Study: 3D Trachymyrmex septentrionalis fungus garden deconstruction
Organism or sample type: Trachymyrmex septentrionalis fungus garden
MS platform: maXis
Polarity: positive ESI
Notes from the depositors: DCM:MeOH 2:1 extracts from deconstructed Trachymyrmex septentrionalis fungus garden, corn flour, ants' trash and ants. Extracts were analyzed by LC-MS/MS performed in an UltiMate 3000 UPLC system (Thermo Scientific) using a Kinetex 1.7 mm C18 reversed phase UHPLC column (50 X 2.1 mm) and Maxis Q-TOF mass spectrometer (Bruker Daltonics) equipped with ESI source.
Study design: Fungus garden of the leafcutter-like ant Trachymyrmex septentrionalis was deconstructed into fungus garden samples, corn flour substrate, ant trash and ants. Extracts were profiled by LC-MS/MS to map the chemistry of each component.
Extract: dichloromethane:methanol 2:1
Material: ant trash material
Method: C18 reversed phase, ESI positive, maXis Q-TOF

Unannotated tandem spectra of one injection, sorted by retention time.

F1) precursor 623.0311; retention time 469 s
287.949,5
289.943,5
331.953,10
351.956,8
353.954,5
393.970,21
395.968,4
413.977,13
415.973,14
455.986,20
457.986,7
475.993,20
477.989,40
478.988,4
540.006,100
541.008,10
558.018,32
559.021,6
620.704,4
623.033,100

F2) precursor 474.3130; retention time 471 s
147.119,1
174.034,1
250.063,39
251.064,5
306.068,1
306.125,71
307.130,12
308.129,1
313.174,1
362.186,100
363.153,2
363.191,22
364.198,2
418.249,11
419.257,3
474.309,2

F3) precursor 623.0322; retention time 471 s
287.948,5
289.943,4
331.953,10
333.950,4
351.958,7
352.944,4
353.953,5
373.962,5
393.970,23
395.964,5
413.975,13
415.972,13
455.988,18
457.981,5
475.993,22
477.989,40
478.987,5
540.005,91
541.011,14
558.018,29
620.707,6
623.031,100

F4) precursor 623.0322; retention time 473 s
287.948,4
289.945,6
290.927,5
310.311,7
329.956,4
331.953,11
333.950,4
351.962,8
353.955,4
373.966,5
391.978,4
393.972,22
413.977,14
415.972,10
455.986,17
457.984,6
475.993,21
477.989,36
478.989,4
540.007,100
541.010,11
558.018,31
559.020,6
620.705,5
623.032,97

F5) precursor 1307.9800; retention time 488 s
451.317,100
452.321,30
453.325,5
469.329,21
470.331,6
471.337,1
492.344,1
575.503,1
879.649,5
880.651,4
881.656,1

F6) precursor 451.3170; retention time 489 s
97.103,4
107.087,4
124.089,3
135.113,4
147.096,4
151.107,4
157.103,5
179.188,4
200.236,7
201.128,4
209.143,3
211.181,4
256.291,4
263.193,4
265.174,4
269.170,4
281.121,3
297.309,4
310.127,4
319.295,3
328.340,4
340.393,4
431.305,4
433.313,4
448.385,3
449.298,7
449.339,6
451.316,100

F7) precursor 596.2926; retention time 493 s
285.008,1
441.213,1
497.280,7
498.279,2
592.673,7
593.678,21
594.682,6
596.292,100

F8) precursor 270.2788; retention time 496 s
95.088,7
116.031,7
123.092,7
130.045,7
135.119,6
148.092,12
172.082,8
196.199,7
199.048,5
213.122,7
228.111,8
229.142,9
242.127,11
252.266,13
254.248,14
270.277,100

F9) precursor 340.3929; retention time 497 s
256.263,9
257.266,2
298.309,10
299.312,2
338.340,2
340.393,100

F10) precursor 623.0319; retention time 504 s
204.974,4
245.937,4
269.935,4
274.935,5
289.944,7
290.929,4
291.939,4
309.953,3
311.944,4
331.952,13
333.951,4
349.962,3
351.959,10
353.954,6
393.971,20
395.968,5
413.975,15
415.976,13
455.987,20
457.982,6
475.992,24
477.988,37
478.987,4
540.006,91
541.012,9
558.018,29
620.705,13
623.032,100

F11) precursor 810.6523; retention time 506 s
184.072,2
254.286,4
305.130,7
306.137,2
340.322,3
340.393,100
341.318,1
341.396,20
342.400,1
361.191,91
362.195,23
363.199,4
417.255,93
418.256,25
419.260,2
473.318,46
474.321,16
475.327,3
666.422,2

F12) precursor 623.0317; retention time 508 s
125.992,4
269.937,4
287.946,4
289.943,7
291.939,4
329.956,5
331.953,14
333.948,4
349.965,4
351.958,9
353.953,6
373.963,4
393.971,21
395.967,5
413.976,14
415.973,15
416.958,4
455.988,22
457.980,4
475.993,22
477.990,39
478.989,5
540.006,99
541.007,11
558.018,31
559.018,5
620.706,18
623.032,100

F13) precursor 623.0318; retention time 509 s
269.936,5
289.943,7
291.939,4
329.959,4
331.955,9
351.959,8
353.956,8
373.963,5
391.973,4
393.969,22
395.966,4
413.977,15
415.973,14
455.986,20
457.981,7
475.992,24
477.990,39
478.988,4
540.005,100
541.008,11
558.016,34
559.020,4
620.705,13
623.032,97

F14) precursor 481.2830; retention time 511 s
256.300,1
481.283,100

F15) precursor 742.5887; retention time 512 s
107.087,2
125.000,2
135.116,2
184.074,100
185.074,5
235.052,1
247.239,2
258.241,2
263.241,2
265.252,2
284.294,3
291.116,8
306.281,5
308.291,2
337.268,3
347.176,41
348.181,7
403.238,17
404.239,6
459.301,3
460.306,2
550.520,4
551.518,2
575.503,3
576.501,2
601.519,24
602.521,11
603.530,3

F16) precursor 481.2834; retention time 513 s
121.100,1
138.061,1
142.082,3
147.116,2
152.158,1
163.093,1
172.133,1
180.125,1
181.099,1
207.083,1
215.065,1
218.082,1
221.185,1
226.222,1
228.237,2
228.271,1
256.302,4
272.139,1
282.285,2
284.332,3
300.294,1
347.273,1
381.212,2
462.431,2
466.500,1
479.328,2
479.531,2
481.284,100

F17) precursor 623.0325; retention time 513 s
125.992,4
287.947,4
289.942,6
291.938,4
329.958,4
331.952,13
349.967,4
351.961,7
353.956,3
393.969,19
395.973,3
413.977,13
415.972,15
455.986,21
457.982,8
475.995,23
477.989,38
478.987,4
540.007,91
541.007,11
558.016,34
559.019,4
620.708,19
623.031,100

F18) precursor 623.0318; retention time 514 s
289.946,5
291.940,4
329.956,4
331.952,12
351.958,8
353.956,5
393.970,19
395.967,4
413.977,13
415.971,13
455.988,17
457.983,5
475.992,21
477.989,35
478.986,5
540.005,98
541.012,12
558.016,30
559.022,4
620.704,17
623.031,100

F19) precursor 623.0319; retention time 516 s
289.944,7
331.956,11
333.951,4
351.962,7
373.966,4
391.976,4
393.971,23
395.965,5
413.975,12
415.972,13
455.987,19
457.980,7
475.993,19
477.990,36
478.993,5
540.005,95
541.010,14
558.016,33
620.703,18
623.033,100

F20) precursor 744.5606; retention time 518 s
95.089,3
135.117,3
149.136,2
184.073,94
185.077,4
226.218,2
244.227,28
245.232,5
263.239,2
294.316,2
306.315,22
307.318,8
324.326,36
325.328,8
342.339,6
532.510,10
533.515,5
550.519,100
551.522,41
552.527,7
568.529,19
569.536,6
570.536,2
575.503,2
601.521,11
602.519,7
603.528,2
726.547,2

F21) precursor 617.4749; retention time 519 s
195.098,6
235.134,5
247.928,4
275.166,4
289.942,6
292.938,3
312.324,5
321.245,4
331.961,9
333.204,6
335.220,26
336.219,8
353.964,7
393.980,5
413.975,3
415.977,6
455.982,8
475.993,8
477.987,16
492.287,4
540.005,48
558.025,15
599.473,4
615.314,5
615.409,4
615.458,11
615.581,4
617.472,100

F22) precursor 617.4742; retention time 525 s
121.103,9
289.946,6
291.936,8
311.949,6
317.204,12
321.237,7
333.204,6
335.216,38
340.398,7
347.174,6
348.185,6
351.957,10
353.961,7
393.975,22
403.227,7
413.976,8
415.971,15
454.354,13
455.984,28
475.997,19
477.994,15
540.009,67
558.024,18
602.043,6
614.448,8
615.464,13
615.558,14
617.472,100

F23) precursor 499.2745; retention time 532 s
97.113,5
109.104,7
117.071,5
123.122,4
133.064,5
138.099,5
140.149,5
142.152,5
158.158,12
175.156,5
191.145,5
205.083,5
207.176,4
219.174,7
220.172,4
229.197,5
233.227,5
282.286,6
307.261,5
366.373,5
455.337,6
479.381,6
480.471,5
496.382,5
496.539,9
497.386,15
497.544,7
499.278,100

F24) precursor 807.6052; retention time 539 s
146.981,2
184.073,3
207.997,1
415.297,100
416.299,27
417.306,5
433.307,32
434.312,9
435.312,1
456.324,2
804.558,1

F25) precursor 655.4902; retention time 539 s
109.100,6
124.088,20
135.122,5
165.089,6
176.124,6
203.149,5
233.227,6
255.119,6
277.213,11
307.105,5
307.259,8
317.200,8
319.200,6
319.227,11
320.255,5
321.243,9
322.252,8
335.267,8
337.271,17
363.168,10
375.251,15
419.234,7
536.581,6
619.440,6
652.720,5
653.380,7
653.480,36
655.494,100

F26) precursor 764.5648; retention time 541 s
184.075,3
236.150,2
331.176,1
334.273,1
480.362,1
481.374,1
496.325,1
498.376,5
499.384,4
500.387,1
501.392,1
575.507,1
576.509,1
577.511,1
584.497,1
760.543,1
760.609,5
761.610,6
762.614,4
764.565,100

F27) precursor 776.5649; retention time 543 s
184.073,2
299.059,1
346.268,1
355.067,1
363.212,1
496.318,1
758.549,1
774.888,1
776.564,100

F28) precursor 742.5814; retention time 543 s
137.095,6
147.122,10
184.074,100
185.078,6
225.043,12
239.102,6
245.205,6
245.231,5
259.247,14
261.258,5
262.254,39
263.257,13
276.269,69
277.259,13
278.279,6
280.260,6
285.148,6
294.278,14
299.060,21
323.260,5
331.183,32
382.329,9
544.509,12
545.510,10
562.510,5
599.506,5
601.500,11
725.584,5

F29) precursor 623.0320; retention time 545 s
289.944,7
291.935,4
331.953,10
333.950,4
351.959,6
353.955,3
393.971,19
395.967,4
413.977,11
415.973,11
455.987,16
457.981,5
475.994,18
477.990,36
478.986,4
540.006,96
541.006,11
558.016,30
620.708,19
623.033,100

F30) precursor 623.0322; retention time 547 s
204.976,6
289.943,7
291.938,5
311.949,4
331.954,10
343.220,5
351.958,10
353.957,4
393.971,24
395.964,4
413.975,15
415.975,13
455.986,21
457.983,7
475.995,25
477.989,40
478.988,5
540.005,99
541.009,14
558.017,36
620.706,27
623.034,100

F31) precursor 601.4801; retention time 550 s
95.090,1
109.104,1
142.125,2
145.104,1
163.112,1
193.193,2
197.133,1
219.173,2
220.181,1
222.186,1
249.126,2
282.283,1
305.190,2
317.210,1
318.288,1
319.223,23
320.226,7
321.238,5
322.276,1
347.176,1
403.258,1
411.351,1
572.453,1
585.476,1
598.451,1
599.462,4
599.515,6
601.479,100

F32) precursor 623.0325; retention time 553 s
269.938,3
274.931,3
287.948,5
289.944,6
290.927,5
291.940,4
309.951,4
311.947,4
331.952,9
351.957,11
353.955,5
373.961,6
393.971,26
395.966,3
411.986,3
413.974,11
415.971,13
455.986,18
457.982,6
475.992,18
477.989,32
478.984,3
540.005,100
541.006,11
558.017,29
559.026,3
620.705,28
623.032,78

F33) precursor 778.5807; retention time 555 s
184.074,23
185.074,1
496.322,1
598.505,1
774.619,1
775.626,1
778.579,100

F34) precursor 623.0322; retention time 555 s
269.937,4
287.947,4
289.943,7
290.929,4
291.939,4
311.948,4
329.956,5
331.953,10
349.963,5
351.959,8
352.946,4
353.959,5
373.964,5
393.970,25
395.968,4
413.977,13
415.974,16
455.987,21
457.977,5
475.991,23
477.990,42
478.992,4
540.007,100
541.011,13
558.019,30
559.021,4
620.708,21
623.032,100

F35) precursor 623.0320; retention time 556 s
269.938,5
287.947,4
289.944,7
290.928,4
329.959,4
331.953,11
333.949,4
351.959,10
352.945,4
353.956,6
373.965,6
393.969,24
413.975,12
415.973,14
455.988,20
457.984,7
475.994,18
477.989,36
478.991,5
540.005,99
541.005,11
558.017,33
559.024,5
620.707,32
623.032,100

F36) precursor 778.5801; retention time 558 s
101.076,2
107.084,2
125.000,3
148.069,2
177.162,2
184.074,80
207.995,3
219.177,3
235.179,2
324.363,2
337.271,4
415.170,2
421.296,4
423.378,2
484.333,2
485.329,2
496.316,3
499.370,2
575.496,2
597.491,3
706.628,3
707.632,5
708.630,2
760.501,2
774.608,6
775.606,2
776.545,2
778.579,100

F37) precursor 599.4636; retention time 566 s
115.087,5
124.094,4
137.130,4
193.120,4
205.197,5
221.117,3
277.283,4
280.296,3
310.342,4
311.309,3
312.327,6
314.247,3
317.209,55
318.209,13
321.228,5
329.071,3
329.362,3
341.361,4
345.204,4
345.241,3
483.444,4
596.511,8
596.592,5
596.646,5
597.504,20
597.601,3
597.695,3
599.462,100

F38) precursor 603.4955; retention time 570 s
95.088,8
101.071,4
104.011,3
111.110,4
131.167,3
137.133,3
149.134,5
155.111,3
179.112,4
281.246,4
293.164,4
293.201,6
314.107,11
314.280,8
316.103,6
321.237,41
322.242,7
323.150,5
323.195,70
324.199,17
325.211,100
326.215,22
335.235,3
501.393,4
600.517,17
601.473,12
601.523,20
603.495,95

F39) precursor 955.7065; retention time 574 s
121.100,1
131.078,1
132.955,1
136.105,1
161.115,1
233.156,1
307.261,3
308.266,2
309.278,1
352.270,1
485.374,1
503.228,1
940.091,1
951.754,1
953.662,1
955.708,100

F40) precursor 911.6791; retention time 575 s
177.113,1
307.262,4
308.265,2
907.711,1
911.679,100

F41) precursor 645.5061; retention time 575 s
110.075,1
145.110,1
149.095,1
154.083,1
206.091,1
209.131,1
211.168,1
223.131,1
253.099,1
255.128,1
268.216,1
324.293,1
340.402,1
430.338,1
477.312,2
503.356,1
521.404,1
547.496,1
558.291,1
575.036,1
599.539,1
601.536,1
605.408,1
642.531,2
643.017,1
643.522,3
643.557,2
645.505,100

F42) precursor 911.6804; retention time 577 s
107.090,1
307.262,4
308.267,3
309.268,1
312.031,1
909.705,1
911.681,100

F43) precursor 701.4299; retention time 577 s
97.068,2
133.105,1
163.149,1
169.160,1
184.073,2
188.081,2
192.042,1
209.119,1
225.044,1
227.139,1
257.105,1
267.187,1
268.138,1
282.284,1
355.071,2
360.209,1
381.369,1
393.288,1
403.355,1
409.303,1
512.262,1
601.534,2
602.521,1
631.484,2
637.508,2
645.363,1
698.538,1
701.429,100

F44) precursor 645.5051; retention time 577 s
124.015,2
149.098,2
175.113,2
264.277,2
277.220,2
291.185,2
294.271,2
295.151,2
300.097,2
304.023,2
335.224,2
340.341,2
347.175,2
357.059,3
410.184,2
412.348,2
415.385,2
477.328,2
600.519,2
624.545,2
626.575,2
641.546,2
642.530,22
643.438,2
643.543,8
645.504,100

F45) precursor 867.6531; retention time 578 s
307.264,2
308.264,2
309.271,1
867.655,100

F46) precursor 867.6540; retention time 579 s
307.263,1
308.265,3
867.653,100

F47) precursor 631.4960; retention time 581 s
265.188,2
282.163,2
307.262,3
308.272,1
324.206,2
342.213,1
362.186,5
418.250,23
419.254,6
474.313,100
475.316,36
476.319,4
530.375,65
531.377,26
532.377,4
586.439,37
587.444,15
588.443,3
629.564,4
631.487,1

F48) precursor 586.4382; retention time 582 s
198.996,2
206.169,2
232.999,2
247.011,3
265.071,2
282.171,3
286.167,2
299.076,2
306.125,4
324.204,4
342.217,3
348.249,3
362.186,13
363.187,4
418.250,48
419.253,13
427.245,7
428.254,3
474.314,100
475.317,29
476.315,8
530.374,24
531.377,11
532.378,2
583.485,3
584.476,4
584.612,2
586.435,9

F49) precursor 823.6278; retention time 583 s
307.262,2
308.265,2
823.628,100

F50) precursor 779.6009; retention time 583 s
184.073,1
307.262,1
308.268,1
779.601,100

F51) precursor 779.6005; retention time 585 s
184.077,1
307.262,1
308.267,1
779.601,100
